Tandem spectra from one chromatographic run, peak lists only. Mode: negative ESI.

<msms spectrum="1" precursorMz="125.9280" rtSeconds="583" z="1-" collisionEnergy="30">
<mz_values>125.928 92.630 65.408 90.939 59.625</mz_values>
<intensity_values>100.0 7.1 4.5 4.4 3.7</intensity_values>
</msms>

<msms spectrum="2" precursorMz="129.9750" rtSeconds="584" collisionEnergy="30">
<mz_values>61.987</mz_values>
<intensity_values>100.0</intensity_values>
</msms>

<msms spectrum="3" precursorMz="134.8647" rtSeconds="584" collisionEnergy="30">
<mz_values>134.865 99.925 92.626</mz_values>
<intensity_values>100.0 19.6 13.8</intensity_values>
</msms>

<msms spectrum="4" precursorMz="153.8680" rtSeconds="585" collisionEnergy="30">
<mz_values>153.868 127.025 85.003 87.999 68.995 98.068</mz_values>
<intensity_values>100.0 51.7 39.8 16.2 7.3 6.6</intensity_values>
</msms>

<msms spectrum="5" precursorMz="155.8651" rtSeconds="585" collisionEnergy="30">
<mz_values>57.975 155.865 85.003 108.990 70.024</mz_values>
<intensity_values>100.0 45.5 31.7 17.5 3.9</intensity_values>
</msms>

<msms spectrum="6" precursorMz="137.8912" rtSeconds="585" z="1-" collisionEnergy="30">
<mz_values>137.891 108.021 74.045 67.971</mz_values>
<intensity_values>100.0 49.0 8.6 8.3</intensity_values>
</msms>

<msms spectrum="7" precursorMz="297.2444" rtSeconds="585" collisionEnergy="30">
<mz_values>112.985 297.245 68.995 164.923 164.975 59.013</mz_values>
<intensity_values>100.0 97.2 42.5 32.4 28.4 26.9</intensity_values>
</msms>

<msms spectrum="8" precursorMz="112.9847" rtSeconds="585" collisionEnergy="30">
<mz_values>68.995 112.985</mz_values>
<intensity_values>100.0 3.9</intensity_values>
</msms>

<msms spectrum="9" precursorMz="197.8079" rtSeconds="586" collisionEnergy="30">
<mz_values>162.839 197.808 160.841 61.987 164.917 164.861 177.042</mz_values>
<intensity_values>100.0 48.0 30.7 15.9 6.0 3.7 3.1</intensity_values>
</msms>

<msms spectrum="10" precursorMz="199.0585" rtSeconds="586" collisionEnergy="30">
<mz_values>61.987 162.839 164.837 164.911 164.963 136.862 89.916 73.090</mz_values>
<intensity_values>100.0 24.3 21.7 7.3 4.8 4.5 4.0 3.8</intensity_values>
</msms>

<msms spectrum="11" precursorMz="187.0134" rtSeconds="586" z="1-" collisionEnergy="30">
<mz_values>187.014 164.919 88.166 115.405 62.721</mz_values>
<intensity_values>100.0 77.8 62.4 57.8 55.7</intensity_values>
</msms>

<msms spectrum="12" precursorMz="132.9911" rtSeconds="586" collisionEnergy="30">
<mz_values>68.995 112.985 115.920 115.003</mz_values>
<intensity_values>100.0 36.5 13.9 4.1</intensity_values>
</msms>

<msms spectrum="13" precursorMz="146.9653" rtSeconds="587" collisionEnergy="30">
<mz_values>61.987</mz_values>
<intensity_values>100.0</intensity_values>
</msms>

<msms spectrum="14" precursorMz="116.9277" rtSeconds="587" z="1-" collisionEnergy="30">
<mz_values>116.928 99.925 66.009 73.028 90.009</mz_values>
<intensity_values>100.0 26.3 8.6 1.9 1.7</intensity_values>
</msms>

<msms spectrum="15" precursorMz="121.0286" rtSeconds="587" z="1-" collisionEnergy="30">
<mz_values>121.029 61.987 92.626 92.632 90.000 88.473 109.403 53.280 66.784 53.276 53.114 51.116</mz_values>
<intensity_values>100.0 42.1 31.6 16.4 8.3 8.2 8.0 7.5 7.1 6.7 6.3 5.8</intensity_values>
</msms>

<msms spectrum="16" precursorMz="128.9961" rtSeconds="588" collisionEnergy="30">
<mz_values>61.987 80.995 85.028 111.044</mz_values>
<intensity_values>100.0 35.6 14.3 11.6</intensity_values>
</msms>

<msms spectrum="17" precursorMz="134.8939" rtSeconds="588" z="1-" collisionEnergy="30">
<mz_values>134.894 99.925</mz_values>
<intensity_values>100.0 2.4</intensity_values>
</msms>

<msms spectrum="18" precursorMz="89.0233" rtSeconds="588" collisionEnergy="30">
<mz_values>89.023 67.773 82.367 57.577 61.795 52.932</mz_values>
<intensity_values>100.0 3.8 3.8 3.3 3.2 3.0</intensity_values>
</msms>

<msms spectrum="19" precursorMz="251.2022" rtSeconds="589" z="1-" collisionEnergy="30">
<mz_values>251.203 59.013 164.942 59.993 50.035</mz_values>
<intensity_values>100.0 34.6 32.0 15.8 13.2</intensity_values>
</msms>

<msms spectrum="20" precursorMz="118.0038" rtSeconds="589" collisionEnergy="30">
<mz_values>66.009 118.004 100.925 67.012 88.889 70.034</mz_values>
<intensity_values>100.0 19.0 5.3 3.4 3.3 3.1</intensity_values>
</msms>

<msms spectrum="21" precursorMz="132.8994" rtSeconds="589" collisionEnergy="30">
<mz_values>68.995 132.900 112.985 115.920</mz_values>
<intensity_values>100.0 37.3 36.1 14.8</intensity_values>
</msms>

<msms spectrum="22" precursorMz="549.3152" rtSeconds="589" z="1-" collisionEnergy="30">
<mz_values>436.705 436.312 295.019 261.905 164.949 146.081 78.064</mz_values>
<intensity_values>100.0 98.9 97.9 90.1 83.9 75.8 67.4</intensity_values>
</msms>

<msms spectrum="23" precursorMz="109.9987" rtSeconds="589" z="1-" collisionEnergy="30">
<mz_values>109.999 92.041</mz_values>
<intensity_values>100.0 8.4</intensity_values>
</msms>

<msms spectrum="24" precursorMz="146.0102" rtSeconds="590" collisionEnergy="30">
<mz_values>61.987</mz_values>
<intensity_values>100.0</intensity_values>
</msms>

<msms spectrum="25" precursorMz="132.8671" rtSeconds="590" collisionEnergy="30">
<mz_values>132.867 68.995 112.985 115.920</mz_values>
<intensity_values>100.0 99.5 29.3 12.6</intensity_values>
</msms>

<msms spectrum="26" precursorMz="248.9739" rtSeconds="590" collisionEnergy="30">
<mz_values>248.974 164.941 172.179 184.835 69.050</mz_values>
<intensity_values>100.0 32.1 17.1 15.8 12.9</intensity_values>
</msms>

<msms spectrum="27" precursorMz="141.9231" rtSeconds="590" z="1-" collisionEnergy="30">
<mz_values>99.925 100.925 109.933 141.923</mz_values>
<intensity_values>100.0 5.4 4.7 3.0</intensity_values>
</msms>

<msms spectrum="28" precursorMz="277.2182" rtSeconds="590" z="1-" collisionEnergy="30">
<mz_values>277.219 233.191 164.941 242.125 118.943 164.913 148.031 96.857 94.957 61.081</mz_values>
<intensity_values>100.0 20.2 13.3 10.5 10.4 9.4 9.2 9.0 8.7 8.5</intensity_values>
</msms>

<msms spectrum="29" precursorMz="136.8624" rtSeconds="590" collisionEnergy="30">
<mz_values>136.862 93.033 109.051 99.925 66.009 65.997 108.020 54.909 86.107</mz_values>
<intensity_values>100.0 12.0 11.6 8.3 5.4 5.4 5.3 5.1 4.9</intensity_values>
</msms>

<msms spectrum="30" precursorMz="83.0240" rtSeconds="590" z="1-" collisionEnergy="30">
<mz_values>83.024 61.220 75.049</mz_values>
<intensity_values>100.0 3.5 3.2</intensity_values>
</msms>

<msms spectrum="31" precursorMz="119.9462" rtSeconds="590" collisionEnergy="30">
<mz_values>61.987 93.300 96.252 62.068 112.019 69.161 51.370</mz_values>
<intensity_values>100.0 5.1 4.7 4.4 4.1 3.8 3.2</intensity_values>
</msms>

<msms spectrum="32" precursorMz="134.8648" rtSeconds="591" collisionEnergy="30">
<mz_values>134.865 99.925</mz_values>
<intensity_values>100.0 24.6</intensity_values>
</msms>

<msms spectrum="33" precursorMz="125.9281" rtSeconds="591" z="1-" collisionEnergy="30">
<mz_values>125.928 82.060 98.121</mz_values>
<intensity_values>100.0 4.0 3.5</intensity_values>
</msms>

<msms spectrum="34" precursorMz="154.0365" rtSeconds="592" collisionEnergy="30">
<mz_values>127.025 85.003 87.999 103.979 102.113</mz_values>
<intensity_values>100.0 66.6 43.6 9.3 8.1</intensity_values>
</msms>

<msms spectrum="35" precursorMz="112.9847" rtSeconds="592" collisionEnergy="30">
<mz_values>68.995 112.985</mz_values>
<intensity_values>100.0 3.4</intensity_values>
</msms>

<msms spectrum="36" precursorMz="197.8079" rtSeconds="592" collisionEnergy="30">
<mz_values>162.839 197.808 160.841 61.987 164.932 164.966 184.780 122.131 63.089 70.878</mz_values>
<intensity_values>100.0 49.6 48.1 22.0 6.8 6.8 5.5 5.0 4.8 4.4</intensity_values>
</msms>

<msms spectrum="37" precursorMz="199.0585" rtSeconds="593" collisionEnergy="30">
<mz_values>61.987 162.839 164.836 164.937 164.983</mz_values>
<intensity_values>100.0 22.7 7.8 7.3 3.6</intensity_values>
</msms>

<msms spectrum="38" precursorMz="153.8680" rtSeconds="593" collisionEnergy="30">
<mz_values>153.868 127.025 85.003 87.999 66.009</mz_values>
<intensity_values>100.0 65.9 44.0 16.9 6.9</intensity_values>
</msms>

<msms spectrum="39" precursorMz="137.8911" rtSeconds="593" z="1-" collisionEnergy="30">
<mz_values>137.891 108.021 96.959 91.041 88.911 88.981</mz_values>
<intensity_values>100.0 38.0 12.2 8.8 8.8 8.6</intensity_values>
</msms>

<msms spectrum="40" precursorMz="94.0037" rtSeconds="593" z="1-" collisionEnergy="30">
<mz_values>58.647 69.592 52.624 53.188</mz_values>
<intensity_values>100.0 96.7 92.7 83.6</intensity_values>
</msms>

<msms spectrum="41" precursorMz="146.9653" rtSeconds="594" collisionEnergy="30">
<mz_values>61.987</mz_values>
<intensity_values>100.0</intensity_values>
</msms>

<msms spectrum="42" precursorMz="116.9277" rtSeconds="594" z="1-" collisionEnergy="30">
<mz_values>116.928 99.925 66.009 100.925 73.028 59.013 90.009</mz_values>
<intensity_values>100.0 26.3 8.6 3.5 1.5 0.9 0.8</intensity_values>
</msms>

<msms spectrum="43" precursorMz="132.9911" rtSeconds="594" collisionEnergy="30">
<mz_values>68.995 112.985 115.920</mz_values>
<intensity_values>100.0 29.9 10.3</intensity_values>
</msms>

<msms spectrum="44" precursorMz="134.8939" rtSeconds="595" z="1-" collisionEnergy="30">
<mz_values>134.894 99.925</mz_values>
<intensity_values>100.0 3.7</intensity_values>
</msms>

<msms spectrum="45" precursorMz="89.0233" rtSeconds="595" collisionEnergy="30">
<mz_values>89.023 80.461 75.070 50.270 53.159</mz_values>
<intensity_values>100.0 4.1 3.8 3.6 3.2</intensity_values>
</msms>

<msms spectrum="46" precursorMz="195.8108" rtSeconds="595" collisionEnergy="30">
<mz_values>160.842 195.811 134.865 164.944</mz_values>
<intensity_values>100.0 14.7 7.4 7.3</intensity_values>
</msms>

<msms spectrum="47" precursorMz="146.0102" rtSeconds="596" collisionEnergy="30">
<mz_values>61.987 146.011</mz_values>
<intensity_values>100.0 3.3</intensity_values>
</msms>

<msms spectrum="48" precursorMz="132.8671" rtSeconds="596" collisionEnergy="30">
<mz_values>132.867 68.995 112.985 115.920 115.003</mz_values>
<intensity_values>100.0 88.8 27.2 16.2 3.6</intensity_values>
</msms>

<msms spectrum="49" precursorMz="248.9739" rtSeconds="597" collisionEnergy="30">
<mz_values>248.973 164.940 180.064 164.879 158.990 121.836 59.086</mz_values>
<intensity_values>100.0 61.4 31.5 30.2 30.0 28.5 24.9</intensity_values>
</msms>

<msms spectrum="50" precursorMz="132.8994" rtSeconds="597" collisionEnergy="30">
<mz_values>68.995 132.900 112.985 115.920</mz_values>
<intensity_values>100.0 48.4 28.8 17.2</intensity_values>
</msms>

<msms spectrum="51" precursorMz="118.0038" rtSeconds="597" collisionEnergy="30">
<mz_values>66.009 118.004 100.925</mz_values>
<intensity_values>100.0 18.8 6.7</intensity_values>
</msms>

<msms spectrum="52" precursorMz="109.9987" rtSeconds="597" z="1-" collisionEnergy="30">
<mz_values>109.999 102.869 84.478 73.389 72.617</mz_values>
<intensity_values>100.0 8.6 8.6 7.7 7.5</intensity_values>
</msms>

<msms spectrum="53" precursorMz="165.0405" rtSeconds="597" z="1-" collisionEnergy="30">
<mz_values>149.009 121.029 66.008 61.987 96.002 91.890</mz_values>
<intensity_values>100.0 33.3 24.4 6.3 5.9 5.2</intensity_values>
</msms>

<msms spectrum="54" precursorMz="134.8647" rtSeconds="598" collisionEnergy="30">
<mz_values>134.865 99.925</mz_values>
<intensity_values>100.0 24.8</intensity_values>
</msms>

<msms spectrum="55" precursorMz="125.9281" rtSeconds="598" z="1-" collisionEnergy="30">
<mz_values>125.928 85.977 71.084</mz_values>
<intensity_values>100.0 3.4 3.2</intensity_values>
</msms>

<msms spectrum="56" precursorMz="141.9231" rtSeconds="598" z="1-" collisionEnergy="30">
<mz_values>99.925 141.924 109.933 100.925</mz_values>
<intensity_values>100.0 4.7 4.3 4.0</intensity_values>
</msms>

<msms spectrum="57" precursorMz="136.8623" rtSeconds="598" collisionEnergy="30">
<mz_values>136.862 99.925 93.020 93.033 65.013 108.021 109.051 123.052 101.107 102.962 94.880</mz_values>
<intensity_values>100.0 25.1 7.8 7.3 7.0 5.1 5.0 4.6 4.1 4.0 3.9</intensity_values>
</msms>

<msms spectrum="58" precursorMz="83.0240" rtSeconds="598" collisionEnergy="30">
<mz_values>83.024 66.958 62.007</mz_values>
<intensity_values>100.0 7.1 3.1</intensity_values>
</msms>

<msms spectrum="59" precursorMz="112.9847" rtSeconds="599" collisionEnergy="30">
<mz_values>68.995 112.985</mz_values>
<intensity_values>100.0 3.5</intensity_values>
</msms>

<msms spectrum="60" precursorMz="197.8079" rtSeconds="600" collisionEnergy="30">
<mz_values>162.838 197.809 61.987 160.842 164.933 169.853 164.987 74.021 100.913 145.939</mz_values>
<intensity_values>100.0 55.2 54.8 34.5 9.8 8.6 8.4 8.3 7.9 7.8</intensity_values>
</msms>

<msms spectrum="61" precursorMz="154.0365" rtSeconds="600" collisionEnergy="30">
<mz_values>127.026 85.003 88.000</mz_values>
<intensity_values>100.0 70.8 22.6</intensity_values>
</msms>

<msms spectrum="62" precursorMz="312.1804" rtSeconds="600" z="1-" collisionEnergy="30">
<mz_values>61.987 164.937 98.983 154.002</mz_values>
<intensity_values>100.0 30.2 16.6 16.5</intensity_values>
</msms>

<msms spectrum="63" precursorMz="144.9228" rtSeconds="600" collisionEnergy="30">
<mz_values>115.920 80.995 116.928 75.040 83.049 103.033</mz_values>
<intensity_values>100.0 57.2 6.4 5.6 5.4 5.0</intensity_values>
</msms>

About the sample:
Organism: Homo sapiens
MS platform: Thermo Q Exactive Orbitrap
Time: 24 h
Treatment: normoxia (control)
Strain: T24 bladder cancer cell line
Material: cultured cells
Method: negative mode, reversed phase
Sample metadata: sample source: T24 cells
Project: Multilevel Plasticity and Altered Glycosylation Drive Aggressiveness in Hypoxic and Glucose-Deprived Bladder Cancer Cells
